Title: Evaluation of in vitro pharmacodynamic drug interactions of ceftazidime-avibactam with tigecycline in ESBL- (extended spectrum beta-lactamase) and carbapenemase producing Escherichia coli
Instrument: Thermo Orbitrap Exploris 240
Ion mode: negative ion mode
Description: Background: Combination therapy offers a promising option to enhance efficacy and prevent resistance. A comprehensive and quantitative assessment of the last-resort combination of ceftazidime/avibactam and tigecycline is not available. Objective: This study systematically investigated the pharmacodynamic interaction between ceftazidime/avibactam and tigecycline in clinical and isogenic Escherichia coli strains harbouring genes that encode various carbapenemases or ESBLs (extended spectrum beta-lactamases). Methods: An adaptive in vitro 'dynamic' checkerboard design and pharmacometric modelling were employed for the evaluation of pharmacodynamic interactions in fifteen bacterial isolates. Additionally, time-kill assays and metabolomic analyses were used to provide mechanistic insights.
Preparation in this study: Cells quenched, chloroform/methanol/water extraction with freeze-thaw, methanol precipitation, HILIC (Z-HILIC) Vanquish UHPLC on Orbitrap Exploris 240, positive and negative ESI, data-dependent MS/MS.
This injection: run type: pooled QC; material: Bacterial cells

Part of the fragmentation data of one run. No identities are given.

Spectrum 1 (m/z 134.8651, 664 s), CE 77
|| peak_mz || norm. int. % ||
|| 86.0105 || 4 ||
|| 99.9258 || 34 ||
|| 134.8657 || 100 ||

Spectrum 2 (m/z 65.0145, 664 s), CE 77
|| peak_mz || norm. int. % ||
|| 62.1580 || 8 ||
|| 65.0146 || 100 ||

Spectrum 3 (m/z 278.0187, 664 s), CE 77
|| peak_mz || norm. int. % ||
|| 101.8446 || 33 ||
|| 134.5041 || 38 ||
|| 137.1211 || 32 ||
|| 170.9899 || 100 ||
|| 173.0049 || 50 ||

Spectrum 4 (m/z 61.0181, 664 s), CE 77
|| peak_mz || norm. int. % ||
|| 61.0182 || 100 ||

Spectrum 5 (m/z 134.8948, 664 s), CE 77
|| peak_mz || norm. int. % ||
|| 49.0603 || 2 ||
|| 99.9260 || 14 ||
|| 134.8948 || 100 ||

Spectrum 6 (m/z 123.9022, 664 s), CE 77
|| peak_mz || norm. int. % ||
|| 58.5787 || 7 ||
|| 66.3471 || 7 ||
|| 67.9179 || 9 ||
|| 69.8142 || 8 ||
|| 69.9605 || 7 ||
|| 123.9022 || 100 ||

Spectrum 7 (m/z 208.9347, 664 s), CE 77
|| peak_mz || norm. int. % ||
|| 65.8961 || 97 ||
|| 103.9428 || 96 ||
|| 116.0057 || 96 ||
|| 185.0919 || 100 ||

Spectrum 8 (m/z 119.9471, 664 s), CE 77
|| peak_mz || norm. int. % ||
|| 41.4516 || 10 ||
|| 51.5757 || 10 ||
|| 57.9270 || 9 ||
|| 60.6083 || 10 ||
|| 61.9884 || 100 ||

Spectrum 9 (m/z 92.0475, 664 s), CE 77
|| peak_mz || norm. int. % ||
|| 42.2103 || 22 ||
|| 65.0147 || 48 ||
|| 66.4381 || 21 ||
|| 67.4799 || 26 ||
|| 89.6190 || 22 ||
|| 92.0479 || 100 ||

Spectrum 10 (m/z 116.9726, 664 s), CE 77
|| peak_mz || norm. int. % ||
|| 87.9841 || 7 ||
|| 89.0885 || 6 ||
|| 99.9259 || 100 ||

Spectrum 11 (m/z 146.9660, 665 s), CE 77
|| peak_mz || norm. int. % ||
|| 61.9884 || 100 ||

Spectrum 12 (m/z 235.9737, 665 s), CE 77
|| peak_mz || norm. int. % ||
|| 59.0138 || 100 ||
|| 66.6790 || 23 ||
|| 133.6201 || 20 ||
|| 135.2726 || 19 ||
